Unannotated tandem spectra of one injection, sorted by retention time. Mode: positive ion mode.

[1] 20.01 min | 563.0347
265.0130[3];
340.9962[7];
359.0068[24];
360.0093[4];
362.9764[3];
374.9785[3];
375.0006[3];
377.0175[100];
378.0215[21];
387.9499[4];
388.0480[3];
393.0104[3];
395.0275[17];
396.0357[3];
401.0168[5];
415.9815[7];
419.0262[5];
427.9830[5]

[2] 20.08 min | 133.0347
55.9351[13];
56.9429[20];
68.9828[17];
72.9377[23];
74.9534[14];
84.9602[100];
86.9931[14];
88.9689[7];
90.9481[17];
101.0086[6];
102.9480[5];
104.9636[17];
105.0035[6];
113.9639[7];
118.9427[7];
118.9675[5];
119.0190[13];
131.1625[20]

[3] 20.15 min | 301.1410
84.9601[3];
102.0917[3];
107.0494[18];
145.0643[2];
151.0752[3];
189.0907[6];
217.0495[15];
218.0528[2];
245.0440[58];
246.0477[10];
273.0388[100];
274.0423[18];
283.1324[23];
284.1352[6];
301.1369[8]

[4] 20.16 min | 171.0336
72.0450[3];
80.9455[5];
89.0714[6];
96.9630[5];
104.9637[2];
111.9685[3];
116.9663[8];
128.9507[3];
130.9818[9];
141.9702[2];
144.9974[8];
156.9980[7];
157.0176[23];
158.0168[22];
159.0129[100]

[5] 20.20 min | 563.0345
133.9778[2];
187.0986[2];
307.7805[3];
340.9966[6];
359.0067[16];
375.0040[6];
377.0177[100];
378.0198[16];
387.9517[5];
388.9587[3];
391.9781[5];
395.0286[17];
396.0291[4];
401.0237[3];
401.9646[3];
415.9818[8];
419.0276[8];
427.9822[4]

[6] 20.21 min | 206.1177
56.9656[8];
57.0706[29];
72.9377[9];
84.9602[54];
90.9481[10];
113.9638[15];
128.9506[10];
141.9584[12];
145.9664[19];
149.0232[100];
150.0267[12];
159.9456[8];
165.0068[10];
175.0278[12];
177.9563[21];
189.0428[11];
191.9710[9];
206.1173[78]

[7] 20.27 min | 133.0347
55.9351[12];
56.9429[20];
68.9827[21];
72.9377[23];
74.9533[14];
84.9601[100];
86.9931[12];
88.9688[6];
90.9481[17];
101.0087[6];
102.9480[6];
102.9706[5];
104.9635[17];
105.0035[5];
113.9637[7];
118.9427[8];
119.0190[14];
131.1624[19]

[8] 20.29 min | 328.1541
98.9845[100];
116.1071[4];
174.9919[8];
313.1301[7];
328.1538[40]

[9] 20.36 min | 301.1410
102.0915[3];
107.0494[18];
145.0647[4];
151.0748[4];
189.0541[2];
189.0908[5];
217.0492[14];
245.0441[61];
246.0476[8];
252.1124[2];
273.0389[100];
274.0422[17];
283.1325[22];
284.1360[6];
301.1391[7]

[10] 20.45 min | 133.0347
55.9351[11];
56.9429[20];
68.9828[18];
72.9377[21];
74.9533[13];
84.9601[100];
86.9931[13];
88.9688[7];
90.9481[15];
101.0086[6];
102.9480[5];
102.9705[5];
104.9636[18];
105.0036[5];
113.9637[6];
118.9426[6];
119.0190[13];
131.1624[18]

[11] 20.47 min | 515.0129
271.7077[6];
288.7194[6];
359.0059[23];
367.0374[6];
375.0043[32];
377.0174[100];
378.0193[15];
393.0123[8];
395.0269[18];
405.0116[11]

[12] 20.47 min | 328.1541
84.9602[2];
89.0603[3];
98.9845[100];
116.1071[7];
123.1169[3];
174.9919[6];
312.1218[2];
313.1296[9];
314.1333[2];
328.1538[50]

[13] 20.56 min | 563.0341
168.9405[2];
340.9977[5];
359.0071[20];
360.0101[3];
375.0050[4];
377.0173[100];
378.0219[13];
387.9476[3];
391.9829[4];
393.0103[5];
395.0274[15];
396.0336[3];
401.0166[3];
413.9609[2];
415.9818[7];
419.0271[6];
427.9787[6];
501.5757[2]

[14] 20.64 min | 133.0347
55.9351[11];
56.9429[18];
68.9827[18];
72.9377[19];
74.9533[13];
84.9601[100];
86.9931[12];
88.9688[6];
90.9481[15];
101.0087[5];
102.9480[5];
102.9706[5];
104.9636[16];
105.0034[4];
113.9637[5];
118.9427[6];
119.0190[13];
131.1623[16]

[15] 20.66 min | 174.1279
72.9377[16];
80.9455[7];
84.9601[4];
96.9629[3];
97.9692[3];
113.9638[35];
116.9660[8];
118.9544[3];
130.9817[11];
131.9740[5];
141.9584[12];
144.9972[7];
156.9974[6];
159.0129[100];
159.9689[5];
160.0133[11];
161.0091[11];
174.1274[11]

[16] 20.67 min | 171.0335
72.0450[3];
80.9455[5];
89.0713[7];
96.9631[4];
98.9559[2];
104.9635[2];
111.9684[4];
114.9710[2];
116.9663[7];
128.9505[3];
128.9866[2];
130.9818[9];
141.9703[3];
144.9973[8];
156.9979[7];
157.0176[25];
158.0167[27];
159.0129[100]

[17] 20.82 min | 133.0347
55.9351[12];
56.9429[19];
68.9827[18];
72.9377[23];
74.9533[14];
84.9601[100];
86.9931[15];
88.9688[6];
90.9481[17];
101.0086[6];
102.9479[5];
104.9636[18];
105.0036[6];
113.9637[6];
118.9426[9];
118.9673[5];
119.0190[13];
131.1624[19]

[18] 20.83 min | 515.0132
50.9868[5];
53.9971[6];
193.8953[7];
340.9948[6];
359.0092[7];
375.0000[25];
377.0172[100];
378.0199[7];
395.0280[25]

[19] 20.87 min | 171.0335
72.0449[3];
80.9455[5];
89.0713[6];
96.9630[4];
104.9634[2];
111.9686[4];
116.9663[7];
128.9508[2];
128.9865[3];
130.9818[9];
141.9703[2];
144.9973[9];
156.9980[6];
157.0176[21];
158.0167[23];
159.0129[100]

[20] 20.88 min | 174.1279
56.9429[3];
72.9377[16];
80.9455[7];
84.9601[4];
96.9630[3];
97.9691[3];
113.9638[34];
116.9660[8];
130.9817[11];
131.9739[4];
141.9584[13];
144.9973[7];
156.9973[6];
159.0129[100];
159.9690[5];
160.0135[11];
161.0090[10];
174.1274[11]

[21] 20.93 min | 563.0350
226.0005[2];
232.9290[3];
281.8038[2];
340.9967[4];
359.0058[20];
360.0066[3];
375.0020[4];
377.0172[100];
378.0209[17];
391.0326[3];
391.9816[3];
395.0262[20];
396.0298[4];
401.0157[5];
415.9814[7];
419.0265[6];
427.9806[4];
534.9534[3]

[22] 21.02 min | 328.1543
89.0602[6];
98.9845[100];
116.1071[5];
174.9919[6];
313.1301[8];
328.1538[42]

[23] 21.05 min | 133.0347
55.9351[12];
56.9429[19];
68.9827[18];
72.9377[20];
74.9533[12];
84.9602[100];
86.9931[14];
88.9689[6];
90.9481[16];
101.0086[6];
102.9480[5];
102.9705[5];
104.9636[16];
105.0036[6];
113.9638[5];
118.9428[7];
119.0190[14];
131.1624[15]

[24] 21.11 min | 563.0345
340.9962[8];
359.0066[21];
359.9026[3];
374.9807[4];
377.0176[100];
377.0656[5];
378.0221[19];
388.9566[3];
391.9817[3];
395.0275[17];
396.0302[3];
401.0161[6];
401.9685[4];
402.0228[4];
415.9808[8];
419.0260[5];
427.9821[5];
538.6518[3]

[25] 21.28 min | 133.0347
55.9351[12];
56.9429[19];
68.9828[19];
72.9377[23];
74.9534[14];
84.9602[100];
86.9931[15];
88.9689[6];
90.9481[17];
101.0088[6];
102.9480[6];
104.9636[17];
105.0035[6];
113.9638[7];
118.9428[7];
118.9674[5];
119.0191[15];
131.1624[14]

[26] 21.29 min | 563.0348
58.8875[2];
59.8889[2];
60.0422[2];
340.9975[8];
359.0073[18];
364.0156[3];
375.0029[5];
377.0175[100];
378.0205[23];
387.9518[4];
393.0110[5];
395.0261[23];
396.0304[5];
401.0164[5];
415.9818[8];
419.0275[5];
427.9834[4]

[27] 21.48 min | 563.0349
98.8947[3];
340.9928[3];
359.0060[19];
360.0107[3];
374.9807[3];
375.0027[3];
377.0170[100];
378.0203[14];
388.9580[4];
393.0104[3];
395.0276[15];
396.0289[3];
401.0135[4];
401.9641[3];
413.9661[3];
415.9819[7];
419.0253[4];
427.9815[9]

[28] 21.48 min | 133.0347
55.9351[12];
56.9429[20];
68.9828[18];
72.9377[22];
74.9533[13];
84.9601[100];
86.9931[15];
88.9688[6];
90.9481[16];
101.0087[7];
102.9480[5];
102.9704[5];
104.9636[17];
105.0035[5];
113.9637[7];
118.9426[7];
119.0190[15];
131.1624[13]

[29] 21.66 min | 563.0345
56.9797[2];
58.9668[2];
144.0532[2];
340.9973[3];
356.9917[3];
359.0085[20];
360.0103[3];
374.9803[3];
376.0041[3];
377.0174[100];
378.0226[13];
391.9864[3];
395.0283[25];
415.9822[9];
419.0269[6];
427.9828[5];
524.1813[3]

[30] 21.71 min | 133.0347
55.9351[13];
56.9429[20];
68.9827[21];
72.9377[24];
74.9533[14];
84.9602[100];
86.9931[15];
88.9689[6];
90.9481[16];
101.0087[6];
102.9479[5];
102.9705[5];
104.9636[18];
105.0035[6];
113.9637[5];
118.9428[8];
119.0190[15];
131.1625[14]

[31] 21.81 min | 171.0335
72.0440[3];
80.9446[5];
89.0713[7];
96.9629[4];
98.9560[2];
104.9637[2];
111.9685[4];
116.9663[8];
128.9506[3];
128.9860[3];
129.9863[2];
130.9817[10];
141.9704[2];
144.9973[9];
156.9980[7];
157.0175[24];
158.0167[26];
159.0128[100]

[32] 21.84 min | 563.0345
72.8997[3];
132.9994[3];
138.1098[3];
340.9972[7];
347.0045[4];
359.0074[22];
360.0096[5];
375.0034[4];
377.0174[100];
378.0222[17];
391.9819[4];
395.0289[24];
396.0318[5];
401.0184[10];
415.9831[8];
419.0290[8];
427.9789[7];
505.2575[4]

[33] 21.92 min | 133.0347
55.9351[12];
56.9429[18];
68.9827[18];
72.9377[21];
74.9533[11];
84.9601[100];
86.9931[13];
88.9689[6];
90.9481[15];
101.0087[7];
102.9480[4];
102.9706[5];
104.9636[17];
105.0035[5];
113.9638[6];
118.9427[6];
119.0190[14];
131.1624[13]

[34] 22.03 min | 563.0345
75.1000[3];
340.9984[5];
359.0065[23];
359.9585[3];
360.0093[7];
374.9952[5];
377.0173[100];
378.0197[21];
379.0236[4];
391.0389[3];
393.0120[6];
395.0291[24];
401.0167[5];
415.9806[8];
504.7292[4];
511.7159[3]

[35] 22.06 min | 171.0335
70.9424[2];
72.0449[3];
80.9455[5];
89.0713[6];
96.9629[4];
105.9350[2];
111.9685[5];
116.9662[7];
128.9508[3];
128.9864[2];
129.9865[2];
130.9818[11];
141.9702[4];
144.9973[9];
156.9981[6];
157.0176[22];
158.0167[23];
159.0129[100]

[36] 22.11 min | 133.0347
55.9351[13];
56.9429[18];
68.9827[18];
72.9377[24];
74.9533[11];
84.9601[100];
86.9931[14];
88.9689[5];
90.9481[15];
101.0087[7];
102.9480[4];
104.9636[15];
105.0036[5];
113.9639[9];
118.9427[6];
118.9674[5];
119.0190[13];
131.1624[13]

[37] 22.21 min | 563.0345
55.9381[2];
160.8816[3];
340.9970[4];
359.0067[15];
374.9745[3];
375.0060[4];
377.0173[100];
377.0661[5];
378.0193[18];
391.0388[3];
392.9933[4];
395.0281[19];
396.0328[4];
415.9813[5];
416.9869[3];
419.0265[4];
427.9807[5];
428.9875[3]

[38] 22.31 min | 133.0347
55.9351[9];
56.9429[13];
68.9827[14];
72.9377[25];
74.9533[7];
84.9601[100];
86.9931[13];
90.9481[14];
101.0086[4];
102.9705[6];
104.9636[12];
105.0035[7];
113.9638[9];
118.9426[5];
118.9673[6];
119.0190[14];
120.0241[4];
131.1623[14]

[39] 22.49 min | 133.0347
55.9351[9];
56.9429[10];
68.9827[14];
72.9377[27];
74.9533[7];
84.9601[100];
86.9931[12];
90.9481[12];
101.0086[4];
102.9705[5];
104.9636[10];
105.0035[6];
111.0234[5];
113.9637[11];
118.9674[6];
119.0189[13];
120.0241[5];
131.1625[12]

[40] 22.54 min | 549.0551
50.9366[3];
227.8624[4];
340.9969[4];
356.9924[4];
359.0079[22];
360.0094[4];
375.0029[6];
377.0174[100];
377.0653[5];
378.0211[14];
393.0126[4];
395.0256[21];
420.8168[4];
503.0509[6]

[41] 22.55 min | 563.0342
128.1012[5];
157.9627[4];
168.1918[4];
359.0072[21];
360.0112[6];
361.6707[5];
375.0013[8];
377.0172[100];
378.0219[19];
388.9574[5];
395.0272[18];
400.1495[5];
401.0181[4];
412.9780[4];
413.9680[4];
415.9829[9];
419.0299[5];
427.9810[9]

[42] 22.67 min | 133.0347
55.9351[9];
56.9429[10];
68.9827[14];
72.9377[28];
74.9533[7];
84.9601[100];
86.9931[13];
90.9480[13];
102.9705[5];
104.9635[10];
105.0035[6];
111.0234[6];
113.9638[12];
116.9720[5];
118.9674[6];
119.0189[12];
120.0240[7];
131.1624[15]

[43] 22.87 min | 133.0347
55.9351[9];
56.9429[11];
68.9827[14];
72.9377[30];
74.9533[7];
84.9601[100];
86.9931[13];
90.9481[14];
101.0086[5];
102.9706[5];
104.9636[9];
105.0035[6];
111.0234[6];
113.9638[12];
118.9674[6];
119.0190[11];
120.0240[8];
131.1624[14]

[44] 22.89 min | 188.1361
55.9351[10];
56.9655[8];
72.9377[14];
84.9601[100];
89.9403[8];
90.9480[12];
102.9705[10];
105.9348[14];
113.9638[27];
125.9863[13];
126.9551[7];
128.9507[86];
130.9663[17];
131.9741[8];
146.9610[23];
148.9773[15];
149.9614[11];
171.1163[15]

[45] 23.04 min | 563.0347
194.8348[4];
312.3161[3];
340.9958[9];
344.8296[4];
359.0069[19];
375.0070[4];
376.9717[7];
377.0173[100];
378.0210[19];
387.9488[4];
393.0121[5];
395.0282[18];
401.0191[8];
415.9800[12];
416.9857[4];
419.0275[8];
427.9780[5]

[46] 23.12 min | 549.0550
126.9575[4];
143.0012[5];
239.9925[4];
340.9986[4];
359.0075[32];
360.0092[6];
375.0016[7];
376.0063[5];
376.1985[4];
377.0171[100];
378.0204[20];
387.9481[4];
395.0270[23];
433.4039[4];
466.4200[4];
503.0461[7]

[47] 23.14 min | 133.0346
55.9351[10];
56.9429[10];
68.9827[14];
72.9377[30];
74.9533[7];
84.9601[100];
86.9931[12];
90.9481[14];
101.0086[5];
102.9705[6];
104.9635[10];
105.0034[5];
111.0233[7];
113.9638[13];
118.9674[6];
119.0190[13];
120.0240[9];
131.1624[14]

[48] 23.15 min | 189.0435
56.9653[7];
72.9377[12];
84.9602[100];
89.9401[8];
90.9481[8];
102.9707[10];
105.9349[10];
113.9640[13];
125.9865[10];
128.9507[50];
130.9662[9];
143.9968[7];
144.9974[10];
146.9614[17];
148.9764[7];
149.9612[8];
171.1161[10];
172.9917[13]

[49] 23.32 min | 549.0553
184.9093[3];
299.3700[3];
340.9999[4];
359.0073[24];
375.0014[15];
377.0175[100];
378.0213[18];
379.0220[4];
395.0295[18];
503.0461[8]

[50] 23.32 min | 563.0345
275.3379[4];
301.2116[4];
334.1203[4];
340.9975[9];
359.0073[25];
375.0035[7];
376.9715[7];
377.0175[100];
378.0217[18];
388.9564[4];
391.9822[6];
395.0264[14];
400.1555[4];
401.0161[6];
415.9811[9];
416.9869[5];
419.0266[7];
427.9816[9]

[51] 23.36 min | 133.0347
55.9351[10];
56.9429[10];
68.9827[14];
72.9377[30];
74.9533[5];
84.9601[100];
86.9931[12];
90.9481[14];
101.0086[5];
102.9705[7];
104.9636[9];
105.0035[6];
111.0234[7];
113.9638[13];
118.9674[6];
119.0190[12];
120.0240[9];
131.1624[16]

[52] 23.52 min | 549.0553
98.9761[3];
114.8557[3];
134.8767[3];
135.0983[3];
340.9982[6];
359.0067[25];
360.0108[5];
374.9988[10];
376.0074[3];
377.0175[100];
378.0213[24];
391.9795[4];
395.0273[18];
396.0290[5];
503.0468[5]

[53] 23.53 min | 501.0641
58.9523[6];
60.0848[6];
67.0742[7];
71.8925[7];
133.0007[7];
181.0098[9];
199.0210[24];
323.0160[27];
325.0319[100];
326.0337[24];
397.1758[7];
398.4699[8]

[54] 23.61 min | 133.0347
55.9351[8];
56.9429[9];
68.9827[12];
72.9377[28];
74.9533[5];
84.9601[100];
86.9931[11];
90.9481[11];
101.9501[5];
102.9706[5];
104.9636[8];
105.0035[6];
111.0234[10];
113.9638[13];
118.9676[6];
119.0190[12];
120.0239[11];
131.1624[17]

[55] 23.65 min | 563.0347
123.1357[3];
130.1170[4];
180.1637[3];
227.0564[3];
340.9956[5];
359.0052[19];
359.1123[4];
375.0026[7];
377.0173[100];
378.0192[14];
395.0264[17];
396.0337[5];
400.1548[8];
401.0163[5];
415.9815[8];
416.9874[5];
419.0259[7];
427.9818[5]

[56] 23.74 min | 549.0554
67.0261[2];
75.0237[3];
98.9751[3];
116.0379[3];
158.1453[3];
320.0872[4];
340.9958[4];
359.0065[23];
375.0013[8];
377.0172[100];
378.0211[18];
395.0286[16];
445.0393[3];
485.0333[4];
503.0462[8];
543.7276[3]

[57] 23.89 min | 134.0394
55.9351[2];
56.9655[4];
68.9828[3];
70.9809[2];
72.9377[8];
78.9976[3];
84.9601[100];
86.9932[3];
90.9481[4];
97.0079[4];
101.9502[2];
102.0134[3];
102.9705[8];
111.0234[13];
113.9638[3];
119.0190[3];
120.0237[15];
134.0392[7]

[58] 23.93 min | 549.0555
54.0137[2];
66.0640[3];
157.8464[3];
167.8136[3];
219.0168[4];
250.9246[3];
340.9958[5];
359.0069[25];
360.0099[7];
375.0025[7];
377.0174[100];
377.0657[5];
378.0211[19];
393.0137[4];
395.0279[19];
396.0258[5];
415.9807[3];
503.0477[8]

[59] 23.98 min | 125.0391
55.9351[2];
56.9655[4];
72.9377[2];
78.9975[8];
84.9601[100];
93.0130[13];
97.0079[8];
102.9705[4];
111.0234[52];
125.0388[24]

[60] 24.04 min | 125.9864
53.9398[3];
55.9351[8];
56.9429[3];
56.9655[5];
60.9871[2];
72.9376[3];
78.9975[7];
81.0702[3];
84.9601[100];
93.0130[13];
97.0079[6];
102.9706[4];
111.0234[40];
111.9687[2];
113.0191[3];
113.9638[4];
124.0394[2]

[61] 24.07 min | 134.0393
56.9655[5];
70.9809[4];
72.9376[12];
78.9974[5];
84.9601[100];
86.9930[3];
90.9480[5];
93.0129[4];
97.0078[9];
101.9500[4];
102.0133[6];
102.9705[7];
107.0493[3];
107.0856[3];
111.0233[27];
113.9637[5];
120.0236[32];
134.0390[17]

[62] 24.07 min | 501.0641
94.0790[6];
113.9588[8];
116.1065[6];
122.9544[6];
181.0108[9];
199.0211[24];
226.0865[7];
303.0474[7];
323.0155[30];
324.0202[15];
325.0317[100];
326.0338[29];
352.7824[7];
369.0206[8];
387.0277[10];
399.0249[9]

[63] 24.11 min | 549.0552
192.1238[3];
309.2627[3];
340.9973[7];
359.0076[24];
360.0107[7];
361.0409[3];
375.0010[9];
376.0077[3];
377.0173[100];
378.0215[16];
379.0205[4];
391.9836[3];
393.0140[3];
395.0286[21];
396.0302[4];
415.9883[3];
427.9788[3];
503.0479[8]

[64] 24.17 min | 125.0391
55.9351[3];
56.9655[5];
60.9871[2];
78.9976[8];
84.9601[100];
93.0130[10];
97.0079[7];
102.9706[5];
111.0234[41];
125.0389[21]

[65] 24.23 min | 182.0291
72.9377[16];
80.9455[5];
97.9691[4];
105.0337[8];
105.9351[4];
105.9631[7];
113.9638[38];
116.9661[6];
130.9817[9];
131.9740[5];
141.9585[18];
144.9973[6];
156.9974[6];
157.0173[4];
158.0167[8];
159.0129[100];
159.9690[8];
160.0134[10]

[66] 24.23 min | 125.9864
53.9398[3];
55.9351[8];
56.9429[2];
56.9655[4];
60.9871[2];
72.9378[3];
78.9976[7];
84.9601[100];
93.0130[10];
97.0080[5];
102.9705[5];
111.0234[36];
111.9685[2];
113.0190[3];
113.9638[6]

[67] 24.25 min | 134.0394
56.9655[7];
70.9809[5];
72.9377[13];
78.9975[7];
84.9601[100];
90.9481[6];
93.0130[6];
97.0079[13];
101.9501[5];
102.0133[8];
102.9705[7];
105.0701[4];
107.0857[4];
111.0234[40];
113.9638[6];
118.9675[3];
120.0236[48];
134.0391[25]

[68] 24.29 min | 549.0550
98.9759[2];
139.0475[2];
161.0125[3];
340.9962[8];
359.0069[26];
360.0096[5];
375.0016[4];
376.0068[3];
377.0172[100];
377.0658[4];
378.0209[16];
391.0758[2];
391.9814[5];
395.0280[16];
396.0305[4];
503.0484[7]

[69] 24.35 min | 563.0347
80.9804[3];
190.9290[4];
221.2281[3];
340.9959[5];
359.0055[21];
373.9728[4];
375.0021[5];
377.0172[100];
378.0209[22];
387.9489[4];
388.9581[5];
395.0284[22];
400.1540[16];
401.0208[4];
415.9812[9];
419.0279[7]

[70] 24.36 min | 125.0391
55.9351[2];
56.9655[5];
78.9975[6];
84.9601[100];
93.0130[9];
97.0079[7];
102.9705[5];
111.0234[38];
125.0388[19]

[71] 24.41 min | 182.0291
72.9376[17];
80.9455[4];
90.9480[4];
97.9690[4];
105.0337[8];
105.9351[3];
105.9632[7];
113.9637[39];
116.9660[6];
130.9817[8];
131.9740[5];
141.9584[19];
144.9972[6];
156.9974[6];
158.0167[8];
159.0128[100];
159.9689[8];
160.0134[10]

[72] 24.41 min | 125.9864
53.9398[3];
55.9351[7];
56.9429[2];
56.9655[5];
60.9872[2];
71.9524[2];
72.9376[3];
78.9976[5];
84.9601[100];
93.0130[10];
97.0079[5];
102.9705[4];
111.0234[32];
111.9683[2];
113.0190[3];
113.9638[5]

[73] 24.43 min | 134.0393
56.9655[9];
70.9810[5];
72.9377[16];
78.9975[9];
84.9601[100];
90.9481[5];
93.0130[5];
97.0079[16];
101.9501[4];
102.0133[8];
102.9705[8];
105.0701[3];
107.0492[3];
107.0857[4];
111.0234[49];
113.9637[7];
120.0236[57];
134.0391[32]

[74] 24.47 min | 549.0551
97.0284[3];
161.0115[2];
340.9964[7];
356.9934[3];
359.0066[29];
360.0100[3];
375.0015[6];
377.0172[100];
378.0208[20];
393.0158[3];
395.0276[16];
400.0294[2];
401.0173[2];
419.0287[3];
503.0455[10]

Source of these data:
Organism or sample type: Nelumbo nucifera
Mass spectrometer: Q Exactive
Study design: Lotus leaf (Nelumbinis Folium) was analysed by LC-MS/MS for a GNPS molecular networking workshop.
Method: Q Exactive
Material: leaf
Title: Workshop molecular network
Repository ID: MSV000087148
